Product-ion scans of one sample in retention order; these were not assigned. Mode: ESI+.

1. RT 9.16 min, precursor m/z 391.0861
strong (>30%): 330.072 358.068 376.079
medium (5-30%): 302.078 331.085 359.075 361.058 375.073 377.084
weak (<5%): 347.073 378.082

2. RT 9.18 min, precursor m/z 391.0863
strong (>30%): 358.068 376.080
medium (5-30%): 302.081 330.074 331.075 359.071 361.053 375.073 377.079
weak (<5%): 302.130 347.067

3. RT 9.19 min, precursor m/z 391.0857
strong (>30%): 330.074 358.067 376.081
medium (5-30%): 302.076 331.078 347.074 359.072 361.056 375.072 377.082
weak (<5%): 194.058 344.063 346.067 360.049 362.057

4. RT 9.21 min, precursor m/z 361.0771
strong (>30%): 300.060 346.074
medium (5-30%): 260.013 269.146 272.119 300.168 327.160 328.065 329.103 331.161 345.168 347.072

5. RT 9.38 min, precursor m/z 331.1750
strong (>30%): 157.066 187.077 209.096 229.123
medium (5-30%): 69.034 93.070 97.064 125.093 157.096 171.081 181.101 199.112 201.089 211.114 221.094 235.142 239.101 277.164

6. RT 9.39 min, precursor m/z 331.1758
strong (>30%): 157.063 187.076 209.094 211.113 229.123
medium (5-30%): 69.032 125.099 129.068 171.079 175.075 193.098 201.092 217.146 221.095 227.107 230.126 249.162 295.177

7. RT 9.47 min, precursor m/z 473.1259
strong (>30%): 163.038
medium (5-30%): 131.048 149.060 164.045 307.102
weak (<5%): 123.041 145.033 181.049 325.089

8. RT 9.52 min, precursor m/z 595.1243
strong (>30%): 131.048 303.050
medium (5-30%): 104.063 132.051 293.104 294.105 304.057
weak (<5%): 234.094

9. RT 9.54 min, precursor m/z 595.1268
strong (>30%): 131.048 303.052
medium (5-30%): 103.050 132.051 259.112 293.104 295.082 303.117 304.055
weak (<5%): 275.093

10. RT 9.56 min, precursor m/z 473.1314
strong (>30%): 163.039
medium (5-30%): 149.062 164.043
weak (<5%): 123.044 131.048 145.030 265.085 283.101 307.080 311.090 325.091

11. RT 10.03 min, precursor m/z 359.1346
strong (>30%): 255.063 341.138 346.068
medium (5-30%): 71.054 83.014 153.013 154.092 231.065 256.074 269.079 271.094 281.096 303.039 303.200 313.141 323.126 342.143 345.050

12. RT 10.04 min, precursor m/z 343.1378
strong (>30%): 231.066 243.065 244.074
medium (5-30%): 79.056 81.069 95.086 96.091 187.027 216.075 217.077 245.076 255.075 259.110 265.124 307.131 325.136 327.161
weak (<5%): 245.154

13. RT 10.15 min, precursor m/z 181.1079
strong (>30%): 91.054 93.071 95.084 105.069 107.087 135.116 163.110
medium (5-30%): 77.036 79.055 81.068 94.074 97.062 111.081 117.065 119.087 121.065 121.101 145.103

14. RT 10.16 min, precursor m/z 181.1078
strong (>30%): 91.054 93.070 107.086 121.100 135.117
medium (5-30%): 67.052 69.072 77.039 79.053 81.070 95.085 105.070 119.083 121.064 122.103 139.075 145.102 163.113

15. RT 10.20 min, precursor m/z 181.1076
strong (>30%): 91.055 93.070 105.069 107.085 121.101 135.118
medium (5-30%): 69.068 77.037 79.054 81.070 95.085 108.087 111.045 119.087 121.064 139.073 145.103 163.110

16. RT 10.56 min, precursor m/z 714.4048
strong (>30%): 297.187 315.196 316.202
medium (5-30%): 197.094 241.139 255.135 257.152 259.134 271.146 273.153 285.188 298.195 318.210 331.190 333.213 349.199 366.227 371.165

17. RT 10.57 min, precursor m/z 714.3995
strong (>30%): 297.189 315.196
medium (5-30%): 97.061 175.072 187.109 243.154 255.133 255.169 259.132 273.153 285.184 298.204 316.195 331.192 332.192 349.197 366.230 367.108

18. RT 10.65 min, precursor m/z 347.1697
strong (>30%): 109.100
medium (5-30%): 67.054 69.069 107.086 110.103 121.101 157.065 171.083 175.076 177.090 187.071 189.095 193.089 197.094 217.080 223.108 229.118 329.169

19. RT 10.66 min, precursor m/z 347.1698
strong (>30%): 109.101
medium (5-30%): 67.056 95.087 110.106 121.101 157.066 163.073 171.081 175.075 187.079 189.096 193.087 197.092 199.070 201.092 217.086 229.123 241.119

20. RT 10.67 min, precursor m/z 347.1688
strong (>30%): 109.101
medium (5-30%): 67.055 81.070 107.085 110.103 137.060 153.055 157.067 171.078 175.079 189.088 193.087 203.072 205.085 229.089 229.120 245.082 329.173

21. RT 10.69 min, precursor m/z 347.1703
strong (>30%): 109.102
medium (5-30%): 67.055 81.069 107.088 110.108 121.099 171.077 173.062 175.074 193.087 201.092 205.078 217.085 281.153 311.167
weak (<5%): 93.069 245.096 283.177

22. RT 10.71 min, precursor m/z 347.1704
strong (>30%): 109.102
medium (5-30%): 67.053 81.071 93.069 95.087 110.104 121.099 175.082 176.077 191.072 193.084 197.093 201.090 229.084 231.112 241.083 245.080 283.164

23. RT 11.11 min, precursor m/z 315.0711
strong (>30%): 201.092 243.140 300.063
medium (5-30%): 81.069 133.099 143.089 157.104 163.042 168.010 183.069 185.099 187.074 203.114 207.085 224.129 229.128 239.142 301.060

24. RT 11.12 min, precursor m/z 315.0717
strong (>30%): 300.064
medium (5-30%): 79.060 109.108 125.018 157.068 163.038 175.077 189.088 201.092 207.088 215.101 225.119 229.125 243.133 272.067 272.107 283.064 301.064

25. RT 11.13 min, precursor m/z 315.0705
strong (>30%): 300.063
medium (5-30%): 137.062 163.036 168.003 171.074 175.079 189.090 201.088 209.119 215.132 225.131 228.129 229.119 231.135 243.137 272.070 283.068 301.060

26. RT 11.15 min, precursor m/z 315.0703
strong (>30%): 300.062
medium (5-30%): 155.080 157.068 158.077 171.073 175.073 189.097 200.066 201.088 210.093 211.122 226.093 229.119 243.138 244.086 247.145 272.069 301.067

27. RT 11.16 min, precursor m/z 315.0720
strong (>30%): 300.063
medium (5-30%): 168.009 197.127 201.091 207.080 215.109 227.103 229.128 241.122 243.141 272.067 301.070
weak (<5%): 163.074 189.093 203.108 211.104 217.113 285.149

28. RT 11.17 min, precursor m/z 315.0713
strong (>30%): 300.064
medium (5-30%): 69.030 141.999 149.059 158.067 161.059 185.090 210.130 213.092 215.101 225.090 229.124 230.129 241.119 243.142 273.108 301.064 301.128

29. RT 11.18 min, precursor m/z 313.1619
strong (>30%): 229.120 300.067
medium (5-30%): 83.052 93.071 133.107 135.124 149.066 149.095 157.083 163.035 168.001 175.074 200.113 209.116 211.123 225.089 230.116 254.302

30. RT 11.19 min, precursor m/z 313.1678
strong (>30%): 229.118 300.066
medium (5-30%): 97.091 133.102 135.039 157.096 161.057 163.042 168.085 183.123 187.071 196.110 197.119 213.086 215.126 227.128 241.119 269.212

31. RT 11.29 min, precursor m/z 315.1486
strong (>30%): 93.070 107.086 135.115
medium (5-30%): 69.068 79.052 91.052 108.087 163.038 163.074 171.077 189.090 197.090 201.087 209.100 215.113 229.112 269.151 300.058

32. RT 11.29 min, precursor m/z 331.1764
strong (>30%): 109.101 203.108 211.113 229.122 239.109
medium (5-30%): 83.085 183.114 188.082 197.100 201.091 213.092 214.094 215.109 216.112 217.121 230.127 231.097 253.123

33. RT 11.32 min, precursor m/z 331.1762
strong (>30%): 109.101 203.104 213.090 215.106 229.122 239.107
medium (5-30%): 83.086 185.098 189.101 193.106 197.094 201.090 211.107 216.108 227.106 231.103 257.112 313.180

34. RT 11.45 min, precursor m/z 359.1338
strong (>30%): 255.064 341.138
medium (5-30%): 71.049 83.011 231.068 235.069 253.086 256.070 257.080 269.083 271.093 295.132 299.126 301.102 313.129 323.130 323.178 342.145

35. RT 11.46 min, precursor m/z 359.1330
strong (>30%): 255.063 323.128 341.138
medium (5-30%): 71.050 83.011 229.087 231.064 244.070 245.075 253.082 256.070 257.088 269.084 271.098 283.094 313.136 342.140 343.145

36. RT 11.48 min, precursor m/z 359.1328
strong (>30%): 255.064 341.139 342.138
medium (5-30%): 71.048 227.069 231.069 232.073 243.064 245.083 253.083 256.070 269.080 271.101 272.102 295.131 305.121 313.147 323.129

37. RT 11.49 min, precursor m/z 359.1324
strong (>30%): 255.065 341.138
medium (5-30%): 71.049 83.010 231.069 243.066 245.078 253.089 269.086 271.093 299.124 323.125 324.133 342.143
weak (<5%): 244.074 272.120 283.092 295.134

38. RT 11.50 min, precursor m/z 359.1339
strong (>30%): 255.066 341.138
medium (5-30%): 71.050 83.013 227.072 231.066 240.102 244.081 245.063 253.087 256.069 269.077 271.096 295.135 297.119 323.129 324.131 342.137

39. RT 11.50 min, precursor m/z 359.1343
strong (>30%): 255.064 323.122 341.135
medium (5-30%): 71.050 81.069 227.069 231.070 243.063 244.078 245.081 253.086 256.074 257.075 269.079 271.101 283.095 295.136 342.142

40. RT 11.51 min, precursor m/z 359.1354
strong (>30%): 255.065 341.138
medium (5-30%): 71.048 231.065 243.073 244.070 253.084 253.123 256.072 257.077 257.114 269.084 271.101 272.110 295.132 323.121 342.137 343.137

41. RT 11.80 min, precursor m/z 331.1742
strong (>30%): 69.070 109.101 239.108 265.160 295.169 313.177
medium (5-30%): 139.114 175.077 187.072 201.090 203.109 215.106 225.094 235.115 240.107 253.123 277.162 314.186

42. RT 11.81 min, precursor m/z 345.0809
strong (>30%): 284.065 312.065 330.074
medium (5-30%): 95.086 109.103 203.068 203.126 229.091 239.116 256.067 273.111 284.110 285.067 299.059 301.170 314.036 329.081 331.080

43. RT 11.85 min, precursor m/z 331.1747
strong (>30%): 109.100 139.110 215.102 229.121 235.109 239.107 265.156 295.171 313.182
medium (5-30%): 175.074 187.080 189.088 201.093 225.093 240.108 241.121 277.155 283.170

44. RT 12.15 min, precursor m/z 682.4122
strong (>30%): 297.185 315.195 333.207
medium (5-30%): 109.101 175.076 193.085 241.123 257.154 259.134 285.184 298.187 316.199 331.193 334.208
weak (<5%): 123.117 277.147 287.198 350.236

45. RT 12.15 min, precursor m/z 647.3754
strong (>30%): 297.184 313.176 315.196
medium (5-30%): 109.100 149.060 189.094 203.071 217.121 241.123 255.139 257.152 259.131 260.138 271.170 287.196 298.184 314.187 316.194

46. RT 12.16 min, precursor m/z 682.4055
strong (>30%): 297.184 315.195
medium (5-30%): 109.101 175.078 241.122 257.154 259.130 285.184 298.188 316.198 333.206 334.209 350.231
weak (<5%): 69.071 193.084 201.091 279.170 331.192

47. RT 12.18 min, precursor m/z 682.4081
strong (>30%): 297.185 315.194 333.204
medium (5-30%): 109.102 175.077 215.104 241.119 257.152 259.133 298.185 316.196 334.211 350.234
weak (<5%): 187.075 193.087 285.185 331.185 353.168

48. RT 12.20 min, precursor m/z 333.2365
strong (>30%): 109.101 157.064 241.123 297.183
medium (5-30%): 69.069 123.116 163.075 171.080 175.076 177.092 187.075 189.090 223.109 227.141 229.121 279.174 298.189 315.196

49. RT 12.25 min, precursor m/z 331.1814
strong (>30%): 69.069 109.101 157.063 175.075 187.076 189.092 227.102 255.132 257.152 279.177 297.187 315.196
medium (5-30%): 123.116 163.073 171.081 215.110 239.111 241.120

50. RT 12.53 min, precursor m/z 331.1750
strong (>30%): 69.070 109.101
medium (5-30%): 67.054 83.087 185.096 197.094 201.091 211.113 215.106 227.107 229.121 231.101 245.115 247.100 257.119 263.127 275.126 313.177

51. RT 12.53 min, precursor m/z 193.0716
strong (>30%): 128.062 129.070
medium (5-30%): 91.057 130.072 147.083 155.058 157.066 160.052
weak (<5%): 119.090 127.058 145.061 165.092

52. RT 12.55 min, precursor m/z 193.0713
strong (>30%): 129.069
medium (5-30%): 128.062 130.074 155.061 157.064
weak (<5%): 91.054 117.068 175.080

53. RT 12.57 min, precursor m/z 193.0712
strong (>30%): 128.062 129.070
medium (5-30%): 130.074 155.061 157.064
weak (<5%): 145.064

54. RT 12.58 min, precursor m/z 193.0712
strong (>30%): 128.062 129.070
medium (5-30%): 130.074 155.061 157.065
weak (<5%): 145.063

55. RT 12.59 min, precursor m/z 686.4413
strong (>30%): 317.211
medium (5-30%): 193.085 299.202 318.214 335.221 336.221 352.246
weak (<5%): 194.089 300.205 353.245

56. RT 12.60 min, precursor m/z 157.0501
strong (>30%): 128.062 129.070
medium (5-30%): 103.054 127.054 155.060
weak (<5%): 130.074 141.069 145.068

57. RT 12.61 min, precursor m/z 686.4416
strong (>30%): 317.211
medium (5-30%): 193.086 299.200 300.205 318.216 335.224 336.224 352.246
weak (<5%): 353.256

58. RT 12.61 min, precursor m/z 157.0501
strong (>30%): 128.062 129.069
medium (5-30%): 103.054 127.054 145.069 155.060
weak (<5%): 103.141 117.075

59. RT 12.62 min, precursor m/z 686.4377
strong (>30%): 317.211
medium (5-30%): 193.087 299.202 318.214 335.219 336.232 352.249
weak (<5%): 175.075 300.202 319.213

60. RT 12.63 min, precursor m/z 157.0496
strong (>30%): 128.062 129.067
medium (5-30%): 103.053 127.050 145.069 155.057
weak (<5%): 77.038

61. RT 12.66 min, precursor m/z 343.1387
strong (>30%): 69.070 95.087 195.077 199.076 213.091 215.071 227.072 241.086 243.065 251.143 279.136 297.150 325.144
medium (5-30%): 83.086 173.062 201.056 229.082 326.147

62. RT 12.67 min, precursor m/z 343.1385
strong (>30%): 95.085 195.078 199.077 213.090 215.070 227.071 241.086 243.068 251.146 279.139 297.147 325.143
medium (5-30%): 69.070 173.063 187.079 201.059 203.069 227.102

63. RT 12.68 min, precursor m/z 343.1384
strong (>30%): 95.086 195.079 201.055 213.090 215.071 227.074 241.086 243.064 251.142 279.139 297.148 325.145
medium (5-30%): 69.070 83.085 173.060 199.077 209.096 252.147

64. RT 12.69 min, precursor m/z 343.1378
strong (>30%): 95.086 199.076 201.053 213.090 215.071 227.071 241.086 243.069 251.143 279.136 297.149 325.143
medium (5-30%): 69.070 173.061 185.095 195.083 209.096 326.145

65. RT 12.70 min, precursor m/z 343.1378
strong (>30%): 95.086 185.097 213.091 215.071 241.087 251.145 279.137 297.147 325.144
medium (5-30%): 69.071 83.086 173.061 195.083 199.076 201.057 227.071 243.064 252.145

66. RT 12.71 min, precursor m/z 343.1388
strong (>30%): 69.070 95.086 199.072 213.090 215.071 241.087 251.142 279.141 297.147 325.145
medium (5-30%): 83.086 173.058 185.096 195.081 201.055 213.053 227.074 243.065

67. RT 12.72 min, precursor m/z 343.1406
strong (>30%): 95.086 199.074 201.054 213.091 215.070 241.084 243.068 251.144 297.149 325.143
medium (5-30%): 173.061 195.081 209.094 213.054 223.078 227.070 269.149 279.140

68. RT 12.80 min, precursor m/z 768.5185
strong (>30%): 376.256 393.284
medium (5-30%): 377.265 377.322 394.279
weak (<5%): 376.453 378.324 395.291

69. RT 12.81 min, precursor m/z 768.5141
strong (>30%): 376.257 377.262 393.286
medium (5-30%): 394.291
weak (<5%): 378.266 395.297

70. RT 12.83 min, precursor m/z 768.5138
strong (>30%): 376.259 393.284
medium (5-30%): 377.262 378.255 394.286
weak (<5%): 395.276

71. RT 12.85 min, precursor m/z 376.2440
strong (>30%): 209.130 292.203 293.189 302.186
medium (5-30%): 125.069 210.132 218.131 275.175 294.199 303.191 358.248 359.242
weak (<5%): 208.144 219.112 274.222

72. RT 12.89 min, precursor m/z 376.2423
strong (>30%): 209.128 292.201 293.187 302.185
medium (5-30%): 125.079 126.047 167.141 208.146 210.133 211.135 218.131 275.174 276.180 294.193 303.194 304.187 358.256 358.313

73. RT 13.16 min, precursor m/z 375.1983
strong (>30%): 83.049 95.051 121.068 123.038 123.082 161.162 175.108 201.132 202.186 208.139 209.128 210.126 231.123 274.173 293.190 302.185

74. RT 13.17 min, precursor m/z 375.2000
strong (>30%): 67.054 83.049 95.050 201.130 292.197 302.188
medium (5-30%): 175.149 176.152 191.145 202.125 210.154 241.109 293.189 294.190 315.208 320.227 355.186 358.257

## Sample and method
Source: Eremophila prolata
Instrument: micrOTOF-Q II
Phylogenetic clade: h11
Setting: eremean
Material: leaf extract
Title: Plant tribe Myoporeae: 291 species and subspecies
